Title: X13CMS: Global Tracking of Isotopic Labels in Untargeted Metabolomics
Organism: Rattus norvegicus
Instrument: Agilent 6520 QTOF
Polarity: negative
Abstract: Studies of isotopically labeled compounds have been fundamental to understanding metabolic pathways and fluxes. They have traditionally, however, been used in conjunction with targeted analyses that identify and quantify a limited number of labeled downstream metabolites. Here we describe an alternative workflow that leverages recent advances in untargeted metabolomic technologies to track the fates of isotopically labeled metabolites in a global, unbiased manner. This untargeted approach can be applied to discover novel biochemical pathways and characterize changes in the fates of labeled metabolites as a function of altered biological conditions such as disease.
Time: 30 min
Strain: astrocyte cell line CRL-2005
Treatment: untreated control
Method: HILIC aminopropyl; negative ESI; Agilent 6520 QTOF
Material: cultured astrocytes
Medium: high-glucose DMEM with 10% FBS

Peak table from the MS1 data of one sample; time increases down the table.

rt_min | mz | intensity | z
24.09 | 380.851 | 2.6e3 | -
24.11 | 113.988 | 5.1e3 | -
24.11 | 380.848 | 2.9e3 | -
24.13 | 282.906 | 3.1e3 | -
24.14 | 248.959 | 7.9e3 | -
24.14 | 350.893 | 2.6e3 | -
24.16 | 404.861 | 3.2e3 | -
24.16 | 568.820 | 2.3e3 | -
24.16 | 268.893 | 2.2e3 | -
24.17 | 301.236 | 3.7e3 | 1
24.17 | 420.841 | 2.6e3 | -
24.17 | 532.798 | 2.6e3 | -
24.19 | 212.921 | 5.4e3 | -
24.19 | 391.109 | 2.3e3 | -
24.19 | 322.893 | 2.2e3 | -
24.19 | 220.964 | 2.1e3 | -
24.20 | 130.958 | 9.0e3 | -
24.20 | 296.883 | 6.7e3 | -
24.20 | 500.841 | 3.7e3 | -
24.20 | 584.800 | 2.9e3 | -
24.20 | 570.774 | 2.2e3 | -
24.22 | 364.869 | 7.9e3 | -
24.22 | 516.818 | 3.9e3 | -
24.22 | 484.868 | 2.5e3 | -
24.24 | 307.148 | 7.2e3 | -
24.24 | 432.857 | 4.5e3 | -
24.24 | 448.834 | 3.1e3 | -
24.24 | 354.076 | 2.2e3 | -
24.24 | 386.023 | 2.1e3 | -
24.25 | 336.875 | 3.9e3 | -
24.25 | 554.795 | 2.5e3 | -
24.25 | 225.060 | 2.5e3 | -
24.25 | 152.977 | 2.1e3 | -
24.25 | 256.083 | 2.1e3 | -
24.27 | 332.919 | 5.7e3 | -
24.27 | 370.049 | 4.2e3 | -
24.27 | 320.899 | 3.8e3 | -
24.27 | 416.881 | 3.5e3 | -
24.28 | 84.991 | 4.8e3 | -
24.28 | 316.945 | 2.2e3 | -
24.28 | 638.756 | 2.2e3 | -
24.30 | 91.004 | 4.9e3 | -
24.30 | 362.083 | 4.0e3 | -
24.30 | 346.108 | 3.4e3 | -
24.31 | 278.122 | 9.7e3 | -
24.31 | 103.039 | 8.4e3 | -
24.33 | 178.941 | 2.6e3 | -
24.34 | 188.091 | 3.2e3 | -
24.38 | 116.071 | 3.8e3 | -
24.38 | 431.929 | 3.5e3 | -
24.39 | 363.943 | 5.4e3 | -
24.39 | 264.008 | 5.3e3 | -
24.39 | 295.958 | 3.5e3 | -
24.39 | 379.920 | 2.6e3 | -
24.41 | 347.968 | 4.8e3 | -
24.41 | 447.908 | 3.2e3 | -
24.42 | 294.925 | 3.9e3 | -
24.42 | 301.966 | 2.4e3 | -
24.44 | 279.982 | 6.0e3 | -
24.44 | 233.977 | 4.0e3 | -
24.44 | 213.001 | 3.8e3 | -
24.44 | 295.957 | 3.3e3 | -
24.44 | 317.939 | 2.4e3 | -
24.45 | 514.962 | 2.1e3 | -
24.47 | 446.978 | 3.4e3 | -
24.47 | 445.945 | 2.6e3 | -
24.47 | 461.921 | 2.2e3 | -
24.49 | 144.974 | 5.1e3 | -
24.49 | 292.963 | 3.6e3 | -
24.49 | 308.940 | 3.3e3 | -
24.49 | 431.002 | 3.1e3 | -
24.49 | 218.003 | 2.4e3 | -
24.49 | 390.942 | 2.4e3 | -
24.50 | 213.996 | 4.2e3 | -
24.50 | 377.961 | 3.4e3 | -
24.52 | 224.978 | 5.7e3 | -
24.52 | 361.982 | 3.2e3 | -
24.53 | 209.003 | 5.1e3 | -
24.53 | 475.939 | 2.2e3 | -
24.55 | 293.998 | 5.4e3 | -
24.55 | 378.993 | 4.0e3 | -
24.55 | 489.954 | 3.0e3 | -
24.56 | 201.967 | 5.8e3 | -
24.56 | 278.024 | 4.3e3 | -
24.56 | 459.960 | 2.6e3 | -
24.58 | 363.017 | 5.5e3 | -
24.60 | 391.976 | 4.5e3 | -
24.60 | 322.955 | 3.8e3 | -
24.60 | 347.044 | 3.6e3 | -
24.60 | 321.051 | 2.6e3 | -
24.61 | 376.000 | 4.3e3 | -
24.61 | 445.019 | 3.5e3 | -
24.63 | 264.000 | 2.6e3 | -
24.63 | 203.964 | 2.6e3 | -
24.63 | 558.967 | 2.3e3 | -
24.63 | 302.143 | 2.3e3 | -
24.64 | 256.021 | 3.6e3 | -
24.64 | 144.065 | 3.4e3 | -
24.64 | 514.038 | 2.4e3 | -
24.66 | 530.015 | 2.9e3 | -
24.66 | 447.053 | 2.5e3 | -
24.67 | 240.047 | 6.4e3 | -
24.67 | 430.080 | 5.7e3 | -
24.67 | 305.083 | 2.8e3 | -
24.67 | 324.125 | 2.2e3 | -
24.69 | 462.027 | 7.9e3 | -
24.69 | 613.047 | 4.6e3 | -
24.69 | 187.990 | 3.4e3 | -
24.69 | 407.960 | 2.3e3 | -
24.69 | 332.986 | 2.2e3 | -
24.70 | 185.993 | 9.2e3 | -
24.70 | 228.005 | 6.7e3 | -
24.70 | 597.076 | 3.3e3 | -
24.70 | 544.025 | 3.1e3 | -
24.70 | 528.054 | 2.9e3 | -
24.70 | 309.980 | 2.4e3 | -
24.70 | 155.062 | 2.3e3 | -
24.70 | 345.974 | 2.2e3 | -
24.72 | 460.994 | 4.2e3 | -
24.72 | 317.013 | 3.8e3 | -
24.72 | 339.122 | 3.3e3 | -
24.72 | 352.971 | 2.6e3 | -
24.72 | 382.161 | 2.2e3 | -
24.74 | 150.016 | 6.8e3 | -
24.74 | 542.997 | 2.7e3 | -
24.74 | 321.054 | 2.4e3 | -
24.74 | 629.017 | 2.3e3 | -
24.75 | 489.958 | 2.7e3 | -
24.75 | 558.975 | 2.5e3 | -
24.77 | 224.021 | 5.5e3 | -
24.77 | 361.059 | 4.5e3 | -
24.77 | 165.991 | 4.3e3 | -
24.78 | 323.987 | 5.1e3 | -
24.78 | 354.120 | 4.4e3 | 1
24.78 | 314.116 | 2.6e3 | -
24.78 | 490.981 | 2.6e3 | -
24.80 | 377.032 | 6.2e3 | -
24.82 | 308.096 | 5.9e3 | 1
24.82 | 475.008 | 5.3e3 | -
24.82 | 459.034 | 4.8e3 | -
24.82 | 393.005 | 4.6e3 | -
24.82 | 503.974 | 3.1e3 | -
24.83 | 340.104 | 9.7e3 | -
24.83 | 324.127 | 2.1e3 | -
24.85 | 308.013 | 9.8e3 | -
24.85 | 292.039 | 8.1e3 | -
24.85 | 473.978 | 3.2e3 | -
24.85 | 557.010 | 2.9e3 | -
24.85 | 572.983 | 2.6e3 | -
24.86 | 421.963 | 3.1e3 | -
24.86 | 310.095 | 2.5e3 | -
24.88 | 390.015 | 6.3e3 | -
24.88 | 247.993 | 4.1e3 | -
24.89 | 232.019 | 2.7e3 | -
24.89 | 273.122 | 2.2e3 | -
24.91 | 374.041 | 2.6e3 | -
24.92 | 405.989 | 6.6e3 | -
24.94 | 503.967 | 3.4e3 | -
24.97 | 472.019 | 2.9e3 | -
24.97 | 345.971 | 2.7e3 | -
25.02 | 487.993 | 4.4e3 | -
25.02 | 118.968 | 2.1e3 | -
25.03 | 329.994 | 2.5e3 | -
25.05 | 132.946 | 2.7e3 | -
25.07 | 352.942 | 3.9e3 | -
25.08 | 157.993 | 9.0e3 | -
25.08 | 306.979 | 4.9e3 | -
25.08 | 420.943 | 2.4e3 | -
25.11 | 388.981 | 2.6e3 | -
25.13 | 418.971 | 6.5e3 | -
25.14 | 143.021 | 7.0e3 | 1
25.14 | 254.965 | 6.0e3 | -
25.16 | 225.083 | 2.8e3 | -
25.16 | 338.956 | 2.3e3 | -
25.17 | 116.972 | 6.0e3 | -
25.17 | 404.959 | 3.2e3 | -
25.19 | 322.961 | 3.5e3 | -
25.19 | 516.948 | 2.9e3 | -
25.20 | 392.934 | 2.3e3 | -
25.22 | 376.962 | 3.2e3 | -
25.22 | 211.053 | 3.2e3 | -
25.22 | 255.102 | 2.7e3 | -
25.24 | 434.945 | 4.6e3 | -
25.25 | 402.997 | 5.0e3 | -
25.25 | 196.982 | 4.3e3 | -
25.27 | 291.005 | 3.2e3 | -
25.30 | 305.021 | 7.7e3 | -
25.30 | 500.973 | 2.5e3 | -
25.30 | 301.092 | 2.3e3 | -
25.33 | 294.960 | 3.6e3 | -
25.33 | 236.066 | 2.1e3 | -
25.38 | 521.026 | 2.3e3 | -
25.39 | 257.105 | 4.1e3 | -
25.39 | 312.095 | 2.9e3 | -
25.39 | 360.987 | 2.4e3 | -
25.41 | 146.045 | 5.7e3 | -
25.41 | 296.120 | 4.6e3 | -
25.44 | 311.061 | 2.1e3 | -
25.47 | 201.039 | 2.4e3 | -
25.47 | 167.068 | 2.3e3 | -
